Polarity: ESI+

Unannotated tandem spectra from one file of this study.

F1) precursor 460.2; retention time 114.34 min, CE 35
M/Z  Abund
255.1  29
274.2  26
279.8  19
281.0  23
289.2  19
373.2  18
375.3  31
389.0  27
391.7  21
392.5  18
415.1  29
416.2  30
441.3  29
442.3  68
443.2  55
445.0  31
450.8  100
452.1  67

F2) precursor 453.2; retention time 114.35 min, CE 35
M/Z  Abund
298.5  34
319.1  39
324.1  48
363.6  54
367.5  33
388.9  35
394.9  73
396.2  49
409.1  48
410.1  43
411.1  36
425.3  51
426.7  54
429.6  33
434.6  100
435.4  67
450.9  34
453.1  76

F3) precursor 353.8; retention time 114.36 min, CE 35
M/Z  Abund
236.9  28
271.2  63
282.3  32
283.3  34
297.2  22
308.9  26
309.9  25
311.9  57
313.1  31
329.9  58
335.2  82
336.2  43
337.1  62
338.1  64
344.9  28
346.8  22
347.9  30
354.0  100

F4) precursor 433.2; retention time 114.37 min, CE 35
M/Z  Abund
277.3  34
315.3  34
320.9  62
322.9  100
362.1  33
366.5  21
377.3  32
389.0  28
390.1  23
391.6  44
406.4  25
408.0  24
415.3  38
416.4  35
418.0  25
423.8  25
424.7  35
433.0  35

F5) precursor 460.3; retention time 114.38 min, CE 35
M/Z  Abund
316.4  13
346.1  12
386.0  12
388.3  15
390.9  16
396.3  16
399.1  14
401.3  24
404.4  14
415.2  100
434.2  13
442.2  29
442.9  14
445.0  15
445.6  19
448.4  16
450.6  31
452.2  12

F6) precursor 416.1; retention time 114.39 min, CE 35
M/Z  Abund
118.9  100
119.9  14
126.8  11
133.0  18
247.0  7
251.2  4
262.1  5
277.0  18
279.1  8
295.1  42
296.1  7
300.2  5
331.3  13
359.2  6
372.1  4
397.3  5
398.1  5
415.9  5

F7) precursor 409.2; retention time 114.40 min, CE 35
M/Z  Abund
262.2  27
286.1  29
297.0  27
318.8  95
320.1  38
333.0  40
349.1  26
350.3  35
353.1  67
368.0  42
380.7  30
385.6  58
390.3  49
391.2  51
393.1  26
400.2  31
401.6  26
408.9  100

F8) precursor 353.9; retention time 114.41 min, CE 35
M/Z  Abund
215.1  24
235.0  28
271.1  100
274.1  20
279.5  35
282.3  52
283.2  62
289.1  25
297.1  32
309.2  24
310.2  48
329.9  23
330.8  37
335.3  75
336.2  50
338.1  25
351.5  24
354.0  28

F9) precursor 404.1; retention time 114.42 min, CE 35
M/Z  Abund
275.2  25
315.2  29
331.4  33
340.4  25
344.8  57
345.7  37
347.0  49
361.0  27
375.4  51
378.5  36
380.8  33
385.7  91
386.6  74
387.9  24
395.0  74
396.7  53
397.6  39
403.8  100

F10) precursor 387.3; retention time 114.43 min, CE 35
M/Z  Abund
331.1  100

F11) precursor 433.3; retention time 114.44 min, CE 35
M/Z  Abund
318.9  70
320.4  33
321.0  100
322.9  100
346.5  29
361.1  25
362.1  39
363.7  27
377.2  45
378.2  26
389.0  35
390.1  25
392.0  21
394.4  21
415.0  43
416.2  86
419.1  73
433.6  26

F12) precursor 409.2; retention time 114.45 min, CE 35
M/Z  Abund
169.2  18
171.1  18
319.0  100
334.8  33
336.2  43
340.9  28
353.1  98
366.0  48
366.8  31
368.1  52
380.7  40
383.3  21
385.7  45
391.1  86
394.2  26
398.8  22
400.0  61
400.7  35

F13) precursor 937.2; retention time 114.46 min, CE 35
M/Z  Abund
658.5  24
721.3  17
777.1  29
781.5  40
789.3  28
792.5  20
803.5  24
817.0  18
827.6  21
858.7  28
861.9  18
868.9  29
876.3  36
918.8  20
919.7  71
923.3  100
924.5  31
925.1  41

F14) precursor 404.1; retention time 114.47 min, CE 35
M/Z  Abund
313.0  21
329.9  58
332.7  39
336.1  19
345.1  19
346.9  27
347.9  20
349.0  19
374.8  27
378.9  27
380.7  20
385.3  71
386.0  100
387.1  50
389.5  28
394.7  27
396.0  19
398.4  21

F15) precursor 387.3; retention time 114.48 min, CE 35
M/Z  Abund
331.3  100

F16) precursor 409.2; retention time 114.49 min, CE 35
M/Z  Abund
318.9  78
332.9  29
350.0  35
353.2  100
364.3  33
365.5  27
367.9  38
383.0  54
383.7  26
385.6  46
390.9  80
393.3  34
397.3  72
398.1  27
398.9  42
400.2  56
402.0  43
408.9  65

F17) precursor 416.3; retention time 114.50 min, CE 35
M/Z  Abund
118.9  100
119.9  27
126.8  10
132.9  18
134.0  6
151.0  6
246.9  9
261.8  7
277.0  13
278.1  6
279.1  6
295.1  32
296.1  14
331.2  6
345.7  9
372.1  7
393.0  5
398.3  8

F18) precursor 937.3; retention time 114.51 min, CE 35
M/Z  Abund
489.4  12
661.2  13
742.7  18
749.4  8
751.8  9
756.5  23
789.3  11
803.2  12
826.2  11
855.6  12
865.5  11
869.8  9
879.5  10
919.7  100
924.0  33
925.1  12
925.8  22
928.0  20

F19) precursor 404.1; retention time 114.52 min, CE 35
M/Z  Abund
291.2  23
318.5  47
333.0  25
336.0  50
345.8  52
347.5  28
350.4  24
360.4  35
378.6  65
379.9  21
381.0  48
384.0  21
385.3  100
386.2  37
387.2  27
388.2  24
397.8  27
403.9  53

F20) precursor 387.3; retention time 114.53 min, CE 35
M/Z  Abund
331.2  100

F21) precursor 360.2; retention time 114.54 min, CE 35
M/Z  Abund
232.9  19
245.9  23
284.1  23
287.5  21
296.0  21
301.9  23
316.0  96
317.0  24
318.4  22
319.7  28
332.1  36
334.1  43
337.9  25
342.2  52
343.2  24
345.8  20
351.1  40
359.8  100

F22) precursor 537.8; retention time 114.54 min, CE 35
M/Z  Abund
281.1  19
282.1  23
298.7  30
299.8  35
416.2  6
519.9  100

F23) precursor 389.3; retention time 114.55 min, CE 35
M/Z  Abund
332.0  36
333.2  100
371.2  6
381.1  4

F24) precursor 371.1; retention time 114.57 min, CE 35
M/Z  Abund
191.1  44
230.9  17
307.3  20
310.2  35
311.4  17
315.0  100
327.2  54
332.9  43
342.8  26
352.2  85
353.3  41
354.7  33
355.4  59
361.9  38
362.9  33
365.2  21
368.8  19
371.1  84

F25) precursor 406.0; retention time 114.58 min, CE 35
M/Z  Abund
237.0  83
240.5  29
261.5  26
286.8  38
316.0  52
327.6  25
333.9  29
345.2  34
347.3  31
348.8  35
361.2  26
362.5  73
378.8  25
387.2  100
388.2  81
396.7  37
397.8  40
406.1  25

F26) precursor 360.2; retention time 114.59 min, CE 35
M/Z  Abund
238.0  33
243.9  66
266.1  36
282.2  31
284.2  39
289.9  30
298.0  41
300.2  42
315.6  54
316.2  81
317.0  34
324.6  31
341.1  42
342.1  100
343.3  32
348.0  40
356.5  44
357.2  52

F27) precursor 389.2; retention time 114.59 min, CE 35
M/Z  Abund
331.1  6
332.2  30
333.1  100
371.0  6

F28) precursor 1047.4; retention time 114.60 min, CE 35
M/Z  Abund
313.1  5
322.4  10
503.5  12
584.4  16
717.1  24
717.9  10
775.3  11
842.7  9
847.3  30
904.2  8
907.4  18
955.4  25
972.9  27
974.2  17
977.8  10
979.9  100
1028.5  59
1037.3  20

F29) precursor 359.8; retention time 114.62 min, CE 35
M/Z  Abund
241.0  23
245.0  23
269.0  22
285.1  22
287.0  23
295.0  33
299.0  58
302.1  27
303.3  41
315.2  45
319.0  29
334.0  23
336.4  22
339.4  49
341.2  73
342.1  25
353.4  32
359.5  100

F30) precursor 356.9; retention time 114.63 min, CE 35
M/Z  Abund
244.0  17
268.0  36
269.1  24
284.8  36
286.0  92
287.0  100
296.3  30
300.2  21
301.1  53
312.2  22
313.2  19
328.1  18
338.1  37
339.3  30
340.1  21
345.8  16
349.8  17
356.7  83

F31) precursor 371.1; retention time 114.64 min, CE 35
M/Z  Abund
191.1  40
292.9  29
297.0  22
299.4  22
315.2  81
327.0  42
328.3  52
330.0  21
333.0  34
347.7  29
352.2  100
353.1  98
355.1  54
360.8  23
362.0  25
362.8  45
368.6  28
371.4  24

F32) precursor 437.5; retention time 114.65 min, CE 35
M/Z  Abund
303.1  100
304.2  4

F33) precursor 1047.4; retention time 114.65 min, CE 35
M/Z  Abund
383.1  19
561.6  18
613.1  5
634.7  6
788.7  10
822.6  28
841.2  10
864.6  16
895.0  16
970.1  9
970.9  20
972.5  100
984.0  8
1012.2  16
1028.6  6
1029.5  14
1035.0  15
1037.3  22

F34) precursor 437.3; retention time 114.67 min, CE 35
M/Z  Abund
303.0  100
377.4  4
419.0  3

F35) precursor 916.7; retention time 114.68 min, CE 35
M/Z  Abund
383.3  53
416.4  100
460.4  48
640.6  61
688.6  74
695.3  59
702.8  38
706.5  66
743.5  36
746.2  42
778.6  50
785.8  35
807.8  49
853.1  100
878.7  49
897.7  80
898.6  70
902.1  56

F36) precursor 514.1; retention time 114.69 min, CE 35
M/Z  Abund
206.1  37
248.0  34
261.7  21
274.1  46
297.1  75
304.2  19
309.1  34
333.9  68
344.2  23
363.3  29
380.0  100
420.1  44
440.1  22
453.3  23
468.2  25
469.9  23
495.3  39
496.3  23

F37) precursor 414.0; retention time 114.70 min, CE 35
M/Z  Abund
191.1  28
206.1  30
279.0  34
301.1  70
340.1  30
350.2  27
352.0  83
358.0  66
369.6  41
370.8  38
373.0  30
375.6  29
386.1  32
390.8  28
395.2  78
396.1  100
411.8  29
413.8  34

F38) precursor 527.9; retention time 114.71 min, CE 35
M/Z  Abund
323.1  57
340.4  19
372.1  38
394.0  22
410.3  20
434.3  20
451.8  48
454.4  18
460.3  18
467.3  31
468.2  100
469.3  18
486.5  33
498.9  23
499.8  32
509.3  90
510.4  35
527.5  27

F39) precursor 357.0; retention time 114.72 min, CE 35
M/Z  Abund
267.1  19
268.1  33
269.1  16
283.0  13
285.0  51
286.0  74
286.9  100
296.1  31
299.9  22
301.1  75
312.2  16
313.2  26
328.2  19
338.2  88
339.1  46
344.6  20
346.8  13
356.9  76

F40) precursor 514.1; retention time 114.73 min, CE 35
M/Z  Abund
206.0  30
248.0  37
274.1  49
297.2  60
304.1  20
309.1  38
324.1  19
334.0  50
348.1  16
363.2  24
380.0  100
382.0  18
386.7  16
420.4  18
453.2  29
454.2  16
495.5  17
496.5  17

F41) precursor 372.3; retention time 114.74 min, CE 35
M/Z  Abund
253.4  31
262.2  26
299.1  32
300.1  31
301.8  53
312.5  36
316.0  100
317.0  32
328.1  69
344.3  28
354.2  100
355.2  30
356.2  41
357.3  27
362.5  43
363.4  40
365.6  32
369.5  27

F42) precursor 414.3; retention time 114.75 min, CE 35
M/Z  Abund
301.3  29
326.8  40
345.0  23
350.2  39
352.0  100
353.6  37
354.3  25
357.9  40
358.9  26
369.2  32
370.9  62
373.0  36
385.5  39
390.8  40
396.2  67
397.3  34
405.3  27
413.9  60

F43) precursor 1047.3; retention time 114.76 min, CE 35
M/Z  Abund
390.0  23
523.2  18
734.4  24
756.2  21
773.6  61
837.9  35
850.4  21
864.4  29
868.6  19
899.0  45
919.2  19
959.3  19
970.7  25
986.5  100
992.1  24
1028.1  81
1029.0  30
1036.7  90

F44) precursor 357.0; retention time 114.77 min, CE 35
M/Z  Abund
269.1  51
282.4  23
284.8  39
285.9  41
287.0  79
296.3  46
297.0  27
299.4  21
300.1  30
301.1  43
312.3  17
315.4  22
328.4  22
334.6  20
338.2  58
339.1  72
348.3  17
356.9  100

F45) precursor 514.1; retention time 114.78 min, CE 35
M/Z  Abund
205.8  38
248.1  35
260.0  36
274.0  51
297.1  92
304.1  21
309.0  34
334.2  54
344.2  35
363.3  29
380.0  100
386.8  18
419.4  26
424.2  28
439.9  24
453.2  27
471.3  23
495.6  40

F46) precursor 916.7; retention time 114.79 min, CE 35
M/Z  Abund
288.2  18
454.3  28
544.4  32
696.1  14
702.5  14
712.0  15
733.5  20
752.6  22
786.7  18
787.6  29
801.9  20
823.7  16
825.1  19
852.6  25
896.7  20
898.8  49
901.0  100
902.4  31

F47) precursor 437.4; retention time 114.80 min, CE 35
M/Z  Abund
303.2  100
377.3  4

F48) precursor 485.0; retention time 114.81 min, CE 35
M/Z  Abund
259.1  7
279.0  20
296.9  17
308.1  6
352.1  8
372.2  12
411.1  8
415.3  7
425.5  6
442.3  10
442.9  12
444.0  7
457.1  9
466.4  44
467.3  100
468.2  6
475.5  10
476.7  9

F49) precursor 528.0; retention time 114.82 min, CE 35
M/Z  Abund
322.6  13
323.2  23
336.6  11
355.2  10
382.1  10
393.2  15
394.0  37
434.0  17
450.6  11
451.8  15
454.3  19
467.2  16
468.1  100
509.4  31
510.2  20
513.2  15
518.6  15
528.1  10

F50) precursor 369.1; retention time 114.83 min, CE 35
M/Z  Abund
277.1  9
288.3  15
295.5  9
298.8  20
308.5  12
311.0  10
325.0  14
327.1  27
331.0  9
337.5  12
340.9  9
342.9  13
345.0  15
345.8  9
350.3  23
351.1  35
353.0  100
368.7  31

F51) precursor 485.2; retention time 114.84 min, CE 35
M/Z  Abund
219.1  7
278.8  13
314.3  6
323.0  7
364.2  6
371.2  8
407.8  6
421.4  8
425.1  8
426.3  8
429.3  9
442.4  15
457.0  7
457.9  10
459.4  9
461.7  6
467.1  100
485.4  8

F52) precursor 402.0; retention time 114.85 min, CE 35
M/Z  Abund
246.6  23
265.1  53
309.2  22
325.0  28
327.2  16
329.2  16
330.0  36
333.8  28
341.2  23
345.3  30
358.0  28
377.2  18
378.7  17
383.1  100
384.4  43
387.2  21
392.5  19
401.9  25

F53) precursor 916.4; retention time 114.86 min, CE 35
M/Z  Abund
386.1  16
468.6  20
510.5  12
592.2  22
613.6  29
654.3  14
688.9  16
752.8  19
785.8  27
786.6  24
787.5  19
790.8  36
804.5  16
825.2  37
852.0  25
896.1  37
897.7  68
898.7  100

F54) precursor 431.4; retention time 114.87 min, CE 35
M/Z  Abund
135.0  7
311.0  7
318.9  50
320.8  100
343.1  37
344.9  7
359.5  17
360.8  49
365.6  11
369.3  7
389.8  16
390.8  12
405.1  9
407.5  12
413.2  54
414.2  27
419.0  18
422.4  24

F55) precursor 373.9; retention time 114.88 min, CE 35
M/Z  Abund
246.6  16
258.1  21
299.0  46
312.1  20
313.1  22
314.2  20
315.1  35
317.0  56
329.7  22
330.6  17
331.4  17
332.7  18
353.2  28
355.2  100
356.3  38
357.1  32
364.3  20
371.3  17

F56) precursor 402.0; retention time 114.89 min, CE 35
M/Z  Abund
265.1  73
283.1  20
309.2  44
327.1  49
328.8  25
331.0  19
337.2  24
341.3  38
343.3  18
345.0  26
346.2  16
360.3  17
361.1  16
383.1  100
384.1  48
386.1  25
392.6  18
402.2  19

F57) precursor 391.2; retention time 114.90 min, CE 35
M/Z  Abund
203.2  25
308.2  47
318.1  68
330.6  31
332.9  30
333.6  26
334.3  35
335.2  22
342.3  23
346.9  48
349.7  38
362.8  24
365.9  35
372.4  85
373.1  87
382.4  31
388.2  29
390.8  100

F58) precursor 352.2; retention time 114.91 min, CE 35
M/Z  Abund
275.6  13
277.7  14
282.2  100
291.8  26
308.1  36
309.0  13
310.3  15
312.1  21
323.8  21
325.3  17
328.8  33
329.7  21
334.1  52
337.1  75
340.3  17
342.1  14
342.9  27
352.0  29

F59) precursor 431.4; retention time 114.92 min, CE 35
M/Z  Abund
209.0  21
319.0  70
321.0  100
343.0  46
357.0  24
359.0  17
360.0  38
360.7  58
371.1  15
386.8  15
388.1  15
390.1  21
407.0  13
407.8  13
413.1  67
415.4  11
422.4  16
431.0  18

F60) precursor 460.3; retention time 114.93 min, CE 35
M/Z  Abund
321.8  5
342.7  4
345.2  4
348.1  7
372.3  4
373.1  4
386.2  9
393.1  10
395.8  6
397.3  6
402.1  5
415.2  100
419.1  5
442.1  31
443.4  7
448.6  6
451.1  5
460.1  10

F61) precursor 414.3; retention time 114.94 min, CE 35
M/Z  Abund
301.2  26
326.2  25
327.1  22
340.4  25
343.8  25
344.8  81
350.1  40
352.1  100
357.9  61
369.8  65
370.9  82
373.0  28
385.8  60
390.6  38
396.1  73
397.2  64
405.0  36
414.4  41

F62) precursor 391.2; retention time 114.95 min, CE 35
M/Z  Abund
274.9  28
300.8  48
303.2  27
308.1  78
317.5  39
329.0  28
331.9  41
333.2  37
334.2  26
335.3  33
346.9  45
347.8  33
363.5  31
366.0  26
367.9  35
373.5  100
380.3  45
381.2  28

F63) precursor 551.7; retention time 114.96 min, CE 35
M/Z  Abund
379.0  34
429.1  36
433.4  45
462.3  33
471.6  48
479.4  63
489.7  46
493.0  58
496.7  44
507.9  60
525.5  39
533.3  100
534.3  74
537.1  77
539.4  59
540.7  36
542.2  54
542.9  60

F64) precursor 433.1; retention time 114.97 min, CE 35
M/Z  Abund
175.0  31
210.9  29
275.1  14
277.2  17
304.6  12
320.9  100
323.0  82
365.5  10
373.2  13
388.8  16
389.6  15
390.7  15
409.9  15
415.1  44
416.4  36
425.6  15
432.7  30
433.4  11

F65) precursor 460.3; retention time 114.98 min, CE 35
M/Z  Abund
251.2  3
277.1  4
295.2  6
306.0  3
325.9  5
331.5  4
383.9  4
393.6  4
400.0  4
401.2  5
415.2  100
416.4  5
436.7  6
439.5  4
442.2  14
442.9  4
444.9  3
450.7  7

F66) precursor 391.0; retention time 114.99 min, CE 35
M/Z  Abund
262.2  24
300.0  19
308.2  26
319.1  22
324.3  20
327.2  22
330.0  39
332.0  19
333.1  52
334.0  91
346.1  22
347.1  45
348.1  43
365.1  25
372.1  100
373.1  36
374.2  21
391.1  41

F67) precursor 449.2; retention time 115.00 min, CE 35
M/Z  Abund
330.9  18
337.0  12
339.7  19
360.1  16
374.9  17
391.6  21
393.3  26
404.4  30
405.6  17
406.7  21
420.6  20
426.0  21
430.6  53
431.5  100
434.9  31
439.8  38
443.6  12
446.8  16

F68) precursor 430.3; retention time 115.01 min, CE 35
M/Z  Abund
310.2  40
320.9  21
342.2  71
358.2  32
359.3  75
360.0  42
362.5  53
363.2  28
369.8  52
371.0  25
386.2  17
387.2  26
387.9  34
389.0  58
406.0  18
406.8  100
412.1  87
413.1  42

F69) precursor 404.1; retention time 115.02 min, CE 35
M/Z  Abund
269.8  24
313.8  22
314.8  26
330.2  31
343.1  39
344.1  30
345.2  38
347.5  35
361.0  63
376.4  40
379.9  44
380.6  29
385.4  99
386.2  100
392.1  44
394.7  28
395.9  37
403.8  46

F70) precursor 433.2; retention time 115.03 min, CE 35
M/Z  Abund
211.0  18
226.7  15
231.1  19
275.1  21
319.0  31
321.0  100
322.9  97
357.2  15
362.9  15
375.4  17
377.0  16
389.2  14
406.0  17
409.0  18
414.6  32
415.2  35
424.1  13
433.1  36

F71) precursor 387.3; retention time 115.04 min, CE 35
M/Z  Abund
331.1  100

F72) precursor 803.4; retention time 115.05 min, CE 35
M/Z  Abund
366.4  21
434.1  22
455.6  26
561.3  20
618.6  18
714.9  30
724.2  21
727.8  27
731.8  28
736.3  55
758.7  60
759.4  33
760.6  18
779.6  21
782.1  29
784.9  25
785.5  44
788.7  100

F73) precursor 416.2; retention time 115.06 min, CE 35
M/Z  Abund
118.8  100
119.9  4
126.9  10
132.9  16
151.0  5
247.2  6
251.2  4
259.0  6
277.0  16
279.1  6
295.1  44
397.3  5

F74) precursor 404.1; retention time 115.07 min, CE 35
M/Z  Abund
269.2  36
287.9  30
289.1  40
315.8  34
318.3  31
319.4  35
330.3  31
347.0  79
359.7  39
360.7  44
361.9  38
362.9  32
376.4  33
379.1  40
380.7  38
385.4  100
386.4  90
403.8  85
